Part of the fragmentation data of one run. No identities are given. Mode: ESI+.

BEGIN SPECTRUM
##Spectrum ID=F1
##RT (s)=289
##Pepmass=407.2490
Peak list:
- 407.254:100%
- 373.196:15%
- 299.138:15%
- 289.073:15%
- 288.165:20%
- 233.193:15%
- 228.984:18%
- 183.081:20%
- 139.053:34%
- 112.034:23%
END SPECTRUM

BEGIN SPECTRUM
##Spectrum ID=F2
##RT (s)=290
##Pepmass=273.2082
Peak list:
- 271.275:44%
- 240.232:15%
- 237.155:28%
- 221.190:21%
- 211.198:14%
- 203.183:22%
- 195.113:28%
- 172.099:17%
- 117.056:100%
END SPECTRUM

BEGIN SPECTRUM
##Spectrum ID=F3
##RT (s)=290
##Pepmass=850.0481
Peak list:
- 850.049:40%
- 809.005:15%
- 808.003:100%
- 676.980:3%
- 675.983:12%
- 583.986:3%
- 543.952:4%
- 523.951:3%
- 359.941:3%
- 319.930:4%
END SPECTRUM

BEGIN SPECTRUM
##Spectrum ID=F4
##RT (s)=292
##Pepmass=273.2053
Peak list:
- 273.203:100%
- 271.271:26%
- 256.272:10%
- 242.239:18%
- 241.234:12%
- 240.240:19%
- 200.140:13%
- 170.195:22%
- 117.055:79%
- 95.049:16%
END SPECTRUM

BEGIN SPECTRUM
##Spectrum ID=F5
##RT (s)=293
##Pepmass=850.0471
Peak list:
- 850.050:49%
- 809.004:19%
- 808.002:100%
- 675.981:10%
- 655.979:3%
- 563.967:5%
- 543.958:5%
- 451.965:5%
- 319.929:4%
- 299.929:6%
END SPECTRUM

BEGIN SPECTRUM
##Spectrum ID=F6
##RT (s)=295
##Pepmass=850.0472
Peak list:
- 850.042:31%
- 810.007:4%
- 809.000:20%
- 808.000:100%
- 675.977:13%
- 543.954:6%
- 523.950:5%
- 451.959:5%
- 431.951:4%
- 247.930:5%
END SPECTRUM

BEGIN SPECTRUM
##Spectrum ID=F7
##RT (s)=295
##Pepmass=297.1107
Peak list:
- 297.112:100%
- 281.187:13%
- 279.226:18%
- 275.261:19%
- 242.161:18%
- 239.131:18%
- 217.110:18%
- 207.200:14%
- 167.123:23%
- 135.119:18%
END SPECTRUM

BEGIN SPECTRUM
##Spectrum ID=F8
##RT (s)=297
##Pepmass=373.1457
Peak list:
- 359.114:39%
- 354.272:31%
- 349.159:31%
- 343.086:70%
- 328.046:42%
- 327.106:100%
- 272.102:38%
- 250.217:31%
- 179.144:30%
- 95.048:42%
END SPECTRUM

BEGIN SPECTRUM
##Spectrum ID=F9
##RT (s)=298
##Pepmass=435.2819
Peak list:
- 435.276:100%
- 374.163:31%
- 351.145:14%
- 333.132:11%
- 288.754:12%
- 275.195:13%
- 200.103:12%
- 199.101:13%
- 139.047:17%
- 123.118:15%
END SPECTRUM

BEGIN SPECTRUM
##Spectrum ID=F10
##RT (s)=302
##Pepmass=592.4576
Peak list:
- 317.286:21%
- 317.176:13%
- 316.285:100%
- 298.277:23%
- 281.269:7%
- 280.265:38%
- 278.243:6%
- 250.252:9%
- 239.197:6%
- 155.178:10%
END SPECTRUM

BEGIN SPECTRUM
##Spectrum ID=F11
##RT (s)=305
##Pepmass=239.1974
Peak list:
- 239.195:100%
- 177.125:15%
- 129.087:9%
END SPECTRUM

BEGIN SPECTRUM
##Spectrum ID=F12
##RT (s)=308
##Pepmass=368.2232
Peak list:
- 366.272:83%
- 351.254:36%
- 348.251:32%
- 293.231:30%
- 266.250:67%
- 235.103:41%
- 156.074:100%
- 139.115:40%
- 135.117:45%
- 111.042:38%
END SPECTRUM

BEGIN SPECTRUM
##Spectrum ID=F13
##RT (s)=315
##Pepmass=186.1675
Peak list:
- 186.167:16%
- 170.154:16%
- 168.137:19%
- 144.094:14%
- 142.122:56%
- 135.115:23%
- 129.113:18%
- 128.109:100%
- 114.091:17%
- 100.075:25%
END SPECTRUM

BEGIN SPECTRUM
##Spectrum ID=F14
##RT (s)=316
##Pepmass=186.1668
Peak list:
- 186.168:47%
- 184.171:14%
- 170.153:20%
- 168.137:19%
- 156.138:29%
- 142.122:47%
- 128.107:100%
- 115.092:11%
- 114.089:13%
- 84.042:14%
END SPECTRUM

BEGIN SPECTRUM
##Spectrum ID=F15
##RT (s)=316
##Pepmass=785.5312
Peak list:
- 419.222:6%
- 372.332:21%
- 371.329:100%
- 321.255:5%
- 281.223:4%
- 278.173:5%
- 269.266:18%
- 268.263:65%
- 193.152:6%
- 189.098:6%
END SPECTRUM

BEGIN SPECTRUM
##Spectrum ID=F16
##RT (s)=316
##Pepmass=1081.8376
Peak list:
- 743.641:4%
- 742.649:17%
- 741.642:42%
- 372.327:9%
- 371.325:49%
- 269.266:16%
- 268.262:100%
END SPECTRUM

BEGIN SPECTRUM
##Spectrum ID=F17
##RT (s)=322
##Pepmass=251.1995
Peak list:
- 251.203:100%
- 234.189:29%
- 195.136:23%
- 181.123:42%
- 177.125:11%
- 157.101:14%
- 131.085:28%
- 121.098:24%
- 95.089:29%
- 91.051:23%
END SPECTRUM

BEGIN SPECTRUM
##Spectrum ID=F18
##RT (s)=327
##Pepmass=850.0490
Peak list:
- 850.048:29%
- 809.002:16%
- 808.000:100%
- 675.973:13%
- 563.964:7%
- 543.972:7%
- 431.953:4%
- 407.205:9%
- 327.251:9%
- 299.933:4%
END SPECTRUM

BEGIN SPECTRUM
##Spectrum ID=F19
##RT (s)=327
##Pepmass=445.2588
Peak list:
- 385.224:12%
- 361.166:6%
- 351.148:12%
- 350.296:4%
- 349.237:5%
- 306.273:27%
- 305.270:100%
- 151.095:21%
- 145.109:5%
- 133.086:12%
END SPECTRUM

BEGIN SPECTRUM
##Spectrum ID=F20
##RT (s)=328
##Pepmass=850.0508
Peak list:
- 850.048:36%
- 809.002:23%
- 808.001:100%
- 675.975:22%
- 563.964:10%
- 543.960:5%
- 451.953:7%
- 431.944:5%
- 407.208:6%
- 327.251:10%
END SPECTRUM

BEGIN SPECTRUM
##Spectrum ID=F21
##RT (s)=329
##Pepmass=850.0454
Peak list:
- 850.047:26%
- 810.009:7%
- 809.005:23%
- 808.006:100%
- 695.991:6%
- 676.994:6%
- 675.989:13%
- 451.235:6%
- 407.208:12%
- 327.254:9%
END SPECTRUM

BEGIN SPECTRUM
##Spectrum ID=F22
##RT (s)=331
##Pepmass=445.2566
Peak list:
- 366.302:9%
- 349.292:11%
- 338.156:6%
- 315.124:8%
- 306.274:17%
- 305.268:100%
- 258.202:7%
- 204.134:6%
- 151.097:17%
- 133.087:10%
END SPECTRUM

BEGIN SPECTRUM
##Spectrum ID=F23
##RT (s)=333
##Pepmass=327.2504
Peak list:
- 327.248:100%
- 325.245:10%
- 308.293:21%
- 278.280:9%
- 269.185:9%
- 268.269:17%
- 137.060:10%
- 134.102:8%
- 121.097:9%
- 117.054:8%
END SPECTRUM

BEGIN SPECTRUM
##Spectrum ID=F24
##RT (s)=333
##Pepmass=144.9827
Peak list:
- 144.981:100%
- 131.959:8%
- 121.967:98%
- 117.076:32%
END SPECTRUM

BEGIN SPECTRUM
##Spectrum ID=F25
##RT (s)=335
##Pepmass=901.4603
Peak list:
- 823.508:3%
- 822.505:7%
- 821.502:19%
- 474.218:5%
- 473.214:25%
- 452.237:2%
- 451.232:2%
- 373.286:3%
- 372.280:22%
- 371.276:100%
END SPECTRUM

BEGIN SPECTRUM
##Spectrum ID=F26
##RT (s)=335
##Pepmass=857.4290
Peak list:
- 777.501:10%
- 605.377:10%
- 474.221:21%
- 473.221:77%
- 451.234:20%
- 429.272:16%
- 372.288:10%
- 371.278:100%
- 353.268:10%
- 327.244:17%
END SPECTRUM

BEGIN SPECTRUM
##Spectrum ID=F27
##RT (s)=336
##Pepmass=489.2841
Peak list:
- 411.212:5%
- 410.343:8%
- 394.331:5%
- 393.317:17%
- 350.297:18%
- 349.295:100%
- 239.149:8%
- 195.123:16%
- 177.117:4%
- 89.060:8%
END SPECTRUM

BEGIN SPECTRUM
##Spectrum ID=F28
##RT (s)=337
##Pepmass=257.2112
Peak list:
- 240.198:41%
- 239.205:100%
- 203.180:62%
- 185.072:44%
- 136.081:64%
- 127.108:63%
- 109.101:51%
- 104.103:42%
- 97.106:65%
- 97.063:71%
END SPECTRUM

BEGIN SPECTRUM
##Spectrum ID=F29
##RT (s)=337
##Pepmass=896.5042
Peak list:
- 821.491:3%
- 473.210:5%
- 467.199:3%
- 452.235:12%
- 451.235:31%
- 373.291:3%
- 372.279:17%
- 371.276:100%
END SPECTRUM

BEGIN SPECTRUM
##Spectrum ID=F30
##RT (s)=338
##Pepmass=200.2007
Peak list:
- 200.198:100%
- 163.147:9%
END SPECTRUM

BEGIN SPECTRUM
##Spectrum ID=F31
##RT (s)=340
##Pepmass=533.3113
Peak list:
- 455.380:27%
- 454.374:55%
- 438.348:12%
- 437.350:15%
- 394.325:23%
- 393.322:100%
- 283.174:8%
- 239.150:16%
- 199.211:8%
- 133.085:14%
END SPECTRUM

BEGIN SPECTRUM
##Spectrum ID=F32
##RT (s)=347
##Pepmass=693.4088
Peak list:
- 614.446:24%
- 613.452:70%
- 459.277:20%
- 422.226:39%
- 421.219:26%
- 399.149:18%
- 342.262:27%
- 341.264:100%
- 284.297:20%
- 159.124:23%
END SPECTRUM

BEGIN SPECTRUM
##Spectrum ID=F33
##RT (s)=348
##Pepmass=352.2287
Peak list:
- 352.228:100%
- 333.241:13%
- 262.219:13%
- 202.089:12%
- 163.158:13%
- 161.130:15%
- 160.038:12%
- 137.139:14%
- 135.117:19%
- 93.076:16%
END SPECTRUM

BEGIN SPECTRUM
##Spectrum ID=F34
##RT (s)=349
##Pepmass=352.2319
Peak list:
- 352.227:100%
- 350.243:23%
- 336.272:20%
- 261.220:21%
- 231.213:30%
- 202.088:28%
- 175.147:24%
- 135.114:36%
- 95.087:22%
- 89.061:21%
END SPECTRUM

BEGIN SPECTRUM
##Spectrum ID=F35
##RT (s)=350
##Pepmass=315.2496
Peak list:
- 315.253:20%
- 313.228:10%
- 298.303:9%
- 297.303:14%
- 296.295:100%
- 269.258:12%
- 149.058:12%
- 145.099:10%
- 117.053:29%
- 91.053:9%
END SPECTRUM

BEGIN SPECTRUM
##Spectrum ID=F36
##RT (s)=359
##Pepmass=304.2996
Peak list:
- 302.277:45%
- 284.240:71%
- 284.218:53%
- 215.151:50%
- 213.235:92%
- 212.245:100%
- 211.205:49%
- 209.178:47%
- 161.131:46%
- 151.096:47%
END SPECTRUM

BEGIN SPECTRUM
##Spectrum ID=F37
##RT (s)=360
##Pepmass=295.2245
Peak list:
- 295.223:100%
- 293.208:41%
- 278.220:12%
- 277.219:20%
- 256.231:10%
- 255.228:24%
- 193.114:15%
- 179.066:11%
- 171.117:12%
- 153.089:14%
END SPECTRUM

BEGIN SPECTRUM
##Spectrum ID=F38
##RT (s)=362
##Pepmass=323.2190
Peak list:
- 323.217:100%
- 307.256:5%
- 305.225:8%
- 295.086:8%
- 277.247:6%
- 276.214:5%
- 233.184:9%
- 192.116:9%
- 191.184:9%
- 95.087:8%
END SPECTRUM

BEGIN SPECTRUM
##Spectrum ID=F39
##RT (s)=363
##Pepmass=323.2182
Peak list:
- 323.217:100%
- 307.170:6%
- 294.160:8%
- 289.167:8%
- 278.223:8%
- 261.228:9%
- 233.213:7%
- 165.082:9%
- 107.082:7%
- 95.084:14%
END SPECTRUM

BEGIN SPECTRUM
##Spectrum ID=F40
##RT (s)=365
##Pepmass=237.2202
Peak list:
- 237.218:100%
- 220.210:8%
- 219.207:26%
- 178.128:7%
- 178.047:5%
- 163.152:16%
- 135.114:7%
- 109.098:13%
- 98.069:9%
- 95.086:7%
END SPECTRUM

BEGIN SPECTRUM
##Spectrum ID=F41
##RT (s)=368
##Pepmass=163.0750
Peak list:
- 163.074:100%
- 105.033:70%
END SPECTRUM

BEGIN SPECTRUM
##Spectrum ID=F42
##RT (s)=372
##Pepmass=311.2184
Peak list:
- 311.218:100%
- 291.188:7%
- 268.196:9%
- 223.132:7%
- 157.085:10%
- 139.118:11%
- 125.094:10%
- 121.102:16%
- 111.114:9%
- 97.067:8%
END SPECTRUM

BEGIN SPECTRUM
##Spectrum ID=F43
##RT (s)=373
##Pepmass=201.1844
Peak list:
- 201.187:100%
- 174.150:7%
- 131.106:7%
- 117.094:5%
- 103.074:11%
END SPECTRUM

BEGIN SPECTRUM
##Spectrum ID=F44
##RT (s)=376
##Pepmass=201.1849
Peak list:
- 201.187:100%
- 117.092:4%
- 109.103:7%
- 103.074:7%
- 101.057:6%
- 89.060:4%
END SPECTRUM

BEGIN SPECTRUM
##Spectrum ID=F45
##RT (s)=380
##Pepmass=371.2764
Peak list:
- 371.277:100%
- 369.319:5%
- 353.309:4%
- 313.223:3%
- 269.256:4%
- 268.271:14%
- 263.257:5%
- 200.999:3%
- 177.073:4%
- 155.106:4%
END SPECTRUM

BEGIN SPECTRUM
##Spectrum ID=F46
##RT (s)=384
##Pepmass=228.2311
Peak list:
- 228.228:100%
- 209.203:11%
- 169.123:8%
- 153.129:8%
- 127.078:12%
- 125.093:8%
- 115.070:5%
- 111.073:11%
END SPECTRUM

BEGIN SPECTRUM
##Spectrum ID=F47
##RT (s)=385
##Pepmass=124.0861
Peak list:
- 124.086:100%
- 123.962:14%
- 123.113:16%
END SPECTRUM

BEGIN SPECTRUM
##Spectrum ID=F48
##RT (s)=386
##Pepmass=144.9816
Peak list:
- 144.980:57%
- 131.963:26%
- 121.966:100%
- 76.161:3%
END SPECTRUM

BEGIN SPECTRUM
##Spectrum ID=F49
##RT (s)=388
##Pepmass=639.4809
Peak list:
- 339.233:3%
- 339.211:4%
- 338.237:20%
- 337.234:100%
- 327.238:3%
- 326.238:8%
- 325.234:35%
- 285.240:2%
END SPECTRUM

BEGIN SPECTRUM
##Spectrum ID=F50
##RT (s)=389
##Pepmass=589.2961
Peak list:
- 589.298:100%
- 587.358:3%
- 586.372:2%
- 509.396:4%
- 509.337:3%
- 470.355:4%
- 469.349:9%
- 271.268:3%
- 265.103:3%
- 133.086:2%
END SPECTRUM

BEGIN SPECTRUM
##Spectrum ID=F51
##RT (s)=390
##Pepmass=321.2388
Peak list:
- 321.238:100%
- 319.225:23%
- 304.252:10%
- 303.253:13%
- 286.242:4%
- 285.243:15%
- 211.207:3%
- 167.141:4%
- 123.116:3%
- 119.087:6%
END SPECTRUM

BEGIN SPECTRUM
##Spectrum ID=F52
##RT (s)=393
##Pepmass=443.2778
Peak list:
- 384.248:11%
- 383.246:45%
- 363.327:7%
- 348.309:10%
- 347.314:10%
- 304.294:20%
- 303.289:100%
- 187.025:63%
- 151.094:21%
- 107.071:65%
END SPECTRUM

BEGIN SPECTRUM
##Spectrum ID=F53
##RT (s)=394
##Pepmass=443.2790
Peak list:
- 383.245:59%
- 347.312:19%
- 304.290:31%
- 303.287:100%
- 227.202:11%
- 209.186:13%
- 187.028:64%
- 151.097:17%
- 108.075:10%
- 107.070:76%
END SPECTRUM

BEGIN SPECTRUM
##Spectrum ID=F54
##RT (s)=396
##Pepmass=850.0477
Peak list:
- 850.041:38%
- 808.998:22%
- 808.000:100%
- 751.516:13%
- 675.981:29%
- 543.954:11%
- 471.239:10%
- 451.950:10%
- 449.257:12%
- 369.294:12%
END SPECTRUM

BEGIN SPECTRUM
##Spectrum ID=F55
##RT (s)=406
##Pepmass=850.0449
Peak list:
- 850.046:31%
- 809.003:11%
- 807.997:100%
- 695.985:5%
- 675.971:15%
- 655.976:7%
- 583.967:4%
- 543.963:10%
- 413.323:10%
- 247.931:4%
END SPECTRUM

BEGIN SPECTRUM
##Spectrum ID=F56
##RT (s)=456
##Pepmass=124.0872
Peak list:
- 124.088:100%
- 123.963:22%
END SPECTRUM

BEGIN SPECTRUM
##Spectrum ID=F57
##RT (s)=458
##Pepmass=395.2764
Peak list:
- 395.277:100%
- 393.295:34%
- 372.203:3%
- 353.278:4%
- 351.182:3%
- 349.188:5%
- 177.168:3%
- 170.995:2%
- 117.059:2%
- 93.073:2%
END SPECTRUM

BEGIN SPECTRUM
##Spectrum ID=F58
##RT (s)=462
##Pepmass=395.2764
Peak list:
- 395.279:100%
- 393.305:14%
- 379.315:4%
- 347.284:4%
- 285.232:5%
- 199.155:5%
- 159.981:6%
- 149.058:4%
- 140.072:4%
- 131.087:7%
END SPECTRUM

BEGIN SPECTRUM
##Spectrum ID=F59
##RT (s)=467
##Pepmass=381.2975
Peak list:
- 381.298:100%
- 379.339:4%
- 379.283:9%
- 363.296:3%
- 357.190:6%
- 338.342:4%
- 202.155:4%
- 190.994:3%
- 97.101:3%
- 95.048:3%
END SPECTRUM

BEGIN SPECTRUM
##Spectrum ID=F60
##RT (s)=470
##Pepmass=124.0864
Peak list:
- 124.086:100%
- 105.957:10%
END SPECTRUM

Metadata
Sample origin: Homo sapiens
Instrument: maXis
Preparation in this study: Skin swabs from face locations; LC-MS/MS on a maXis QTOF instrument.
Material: facial skin swab
Time: day 14, 4 hours after use
Treatment: Colgate facial cleanser
Dataset: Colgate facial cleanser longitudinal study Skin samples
